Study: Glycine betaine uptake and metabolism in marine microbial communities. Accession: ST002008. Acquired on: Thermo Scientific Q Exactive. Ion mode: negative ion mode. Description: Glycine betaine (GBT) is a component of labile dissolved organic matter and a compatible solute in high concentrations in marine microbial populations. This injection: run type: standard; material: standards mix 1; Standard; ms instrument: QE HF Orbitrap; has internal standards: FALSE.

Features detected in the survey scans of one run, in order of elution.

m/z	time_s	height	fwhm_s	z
173.0823	492	1.1e5	16	-
132.0558	493	7.0e5	19	-
145.0511	493	4.9e5	11	-
131.0354	493	3.5e5	4	-
118.0400	493	3.2e5	5	-
171.0668	493	2.7e5	8	-
130.0400	493	2.7e5	9	-
105.0447	493	2.5e5	26	-
107.0433	493	2.1e5	14	-
133.0510	493	2.1e5	7	-
134.0350	493	2.0e5	18	-
147.0667	493	2.0e5	8	-
186.0780	493	1.9e5	8	-
146.0714	493	1.2e5	9	-
61.0041	495	4.3e5	4	-
114.9352	495	4.1e5	10	-
88.0028	495	2.2e5	22	-
293.1762	495	2.1e5	9	-
239.1396	495	7.4e4	5	-
65.0134	496	2.4e5	7	-
163.0617	496	2.1e5	18	-
187.0971	496	1.7e5	17	-
227.2016	496	1.2e5	8	-
61.0169	497	6.3e5	11	-
60.9665	497	3.3e5	25	-
60.9571	497	2.8e5	12	-
225.9718	497	1.8e5	19	-
390.8214	497	1.1e5	4	-
74.0235	498	1.3e5	16	-
300.6847	498	1.2e5	6	-
82.0286	498	3.4e5	14	-
150.0664	498	2.3e5	18	-
159.0667	498	1.8e5	20	-
60.8696	499	7.3e5	16	-
129.0547	499	1.2e5	6	-
95.0240	500	1.0e5	18	-
210.0592	501	1.6e5	19	-
114.0186	501	1.3e5	27	-
96.0556	502	9.2e4	7	-
109.0396	503	6.4e5	7	-
91.0290	503	5.1e5	19	-
115.0754	503	3.4e5	54	-
131.0352	503	1.9e5	6	-
63.9995	503	1.6e5	16	-
138.0664	503	1.4e5	11	-
213.0733	504	1.4e5	10	-
293.1764	505	1.6e5	13	-
148.0429	507	6.8e5	24	-
228.0143	507	1.8e5	23	-
215.1286	507	1.2e5	4	-
206.0338	507	8.8e4	9	-
61.0270	508	3.5e5	23	-
114.9351	509	3.8e5	12	-
339.9045	509	3.0e5	41	-
76.9902	509	2.7e5	36	-
115.0390	509	1.7e5	33	-
60.8696	510	5.4e5	8	-
312.0285	510	1.2e5	8	-
228.0181	511	1.8e5	17	-
164.0346	511	1.7e5	50	-
140.9647	512	2.7e5	33	-
80.0106	512	1.4e5	29	-
145.0511	513	7.2e5	6	-
82.0287	513	3.9e5	18	-
136.0395	513	2.6e5	15	-
138.0663	513	2.0e5	16	-
107.0240	513	1.8e5	7	-
99.0188	513	1.3e5	16	-
148.9610	514	2.5e5	26	-
133.9842	515	1.1e5	7	-
134.9809	516	1.4e5	33	-
190.9744	516	1.3e5	21	-
117.9277	517	1.6e5	21	-
60.8696	518	6.3e5	8	-
60.9668	518	5.5e5	7	-
172.9762	518	1.9e5	22	-
156.9423	518	1.7e5	35	-
210.0592	518	1.6e5	34	-
238.9487	518	1.3e5	14	-
145.0511	519	6.2e5	14	-
130.0401	519	3.1e5	10	-
134.0350	519	2.5e5	19	-
186.0780	519	2.2e5	8	-
162.0665	519	1.3e5	11	-
188.9537	519	1.2e5	8	-
144.0559	519	1.2e5	14	-
99.9247	519	1.2e5	11	-
132.0558	520	7.5e5	17	-
114.9352	520	3.7e5	38	-
75.9934	520	2.5e5	73	-
110.0348	520	1.4e5	11	-
246.9300	520	1.2e5	12	-
125.0346	520	1.2e5	13	-
132.9834	521	3.8e5	40	-
150.0664	521	2.7e5	14	-
94.9919	521	2.3e5	46	-
114.0186	521	1.5e5	6	-
60.9668	522	4.3e5	8	-
198.9557	522	1.1e5	8	-
214.9336	522	1.0e5	8	-
150.0413	523	2.7e5	14	-
81.0446	523	2.6e5	17	-
74.0235	523	1.9e5	30	-
199.1700	523	1.6e5	24	-
95.0240	523	1.3e5	20	-
96.0080	523	1.2e5	27	-
129.0548	523	1.1e5	8	-
123.0554	524	2.7e5	21	-
180.9575	524	2.2e5	27	-
124.0507	524	2.1e5	21	-
206.9521	524	1.7e5	16	-
177.0775	524	1.3e5	17	-
61.9982	525	2.4e5	14	-
125.8990	525	2.1e5	10	-
171.0668	525	3.4e5	8	-
61.0271	525	3.0e5	23	-
147.0668	525	2.1e5	16	-
175.0619	525	1.3e5	6	-
133.9842	525	1.1e5	6	-
121.0509	526	2.7e5	33	-
346.8723	527	2.2e5	16	-
348.8698	527	1.6e5	14	-
123.9011	528	4.9e5	16	-
159.0668	528	2.5e5	23	-
215.0739	528	2.4e5	11	-
131.0354	529	4.3e5	7	-
98.0236	529	3.8e5	54	-
60.9742	529	1.6e5	20	-
198.0781	529	1.3e5	7	-
129.0912	529	1.1e5	21	-
174.8281	529	9.7e4	9	-
171.8308	531	5.6e5	15	-
172.8297	531	2.4e5	7	-
60.9780	531	1.9e5	14	-
213.0732	531	1.3e5	17	-
60.9568	532	2.9e5	33	-
166.9273	533	6.5e4	8	-
312.0284	534	4.9e5	11	-
168.8355	535	3.0e5	19	-
102.0549	535	2.6e5	18	-
60.9792	535	2.5e5	17	-
170.8326	536	4.6e5	23	-
60.8695	536	4.4e5	11	-
151.0253	537	2.8e5	30	-
184.0068	537	1.1e5	5	-
61.0028	538	4.6e5	7	-
119.9460	538	9.0e4	10	-
135.8939	538	3.2e5	34	-
63.9995	538	1.6e5	19	-
173.8282	538	1.5e5	14	-
60.7634	539	1.1e5	6	-
136.0506	540	3.5e5	6	-
148.0508	540	3.2e5	6	-
61.0270	540	2.8e5	12	-
107.0433	540	2.3e5	8	-
99.0189	540	1.4e5	5	-
137.8909	540	1.4e5	21	-
173.0822	541	8.6e4	11	-
122.0349	544	1.9e5	19	-
174.8278	544	1.1e5	12	-
201.1128	545	1.1e5	13	-
214.0808	545	1.0e5	11	-
60.9790	546	1.7e5	7	-
264.1091	546	1.7e5	14	-
150.8873	546	9.4e4	5	-
152.9470	546	7.3e4	19	-
60.9673	547	3.6e5	18	-
168.9159	547	1.7e5	39	-
132.8992	548	1.7e5	15	-
170.9131	548	1.2e5	40	-
180.9888	548	6.1e4	8	-
186.8822	549	2.0e5	24	-
208.8428	549	1.4e5	24	-
170.8811	549	1.0e5	14	-
68.0130	550	2.6e5	8	-
228.8062	550	1.5e5	23	-
60.8695	550	5.7e5	5	-
166.8350	550	5.2e5	5	-
180.8590	550	3.6e5	9	-
178.8583	550	2.2e5	5	-
228.0133	550	1.7e5	25	-
61.9983	550	1.6e5	11	-
214.8589	550	1.1e5	23	-
152.8712	550	8.9e4	4	-
182.8561	550	8.1e4	9	-
212.9478	551	2.1e5	15	-
222.8148	551	2.0e5	16	-
186.0780	551	2.0e5	13	-
159.0668	551	1.9e5	7	-
204.8485	551	1.3e5	17	-
158.9082	551	1.2e5	19	-
212.8617	551	1.2e5	15	-
132.0558	552	6.8e5	6	-
206.8455	552	2.4e5	10	-
284.7681	552	1.3e5	19	-
74.9607	552	1.2e5	42	-
250.9221	552	6.6e4	6	-
226.8091	553	3.0e5	22	-
61.0271	553	2.2e5	26	-
60.9474	553	1.8e5	31	-
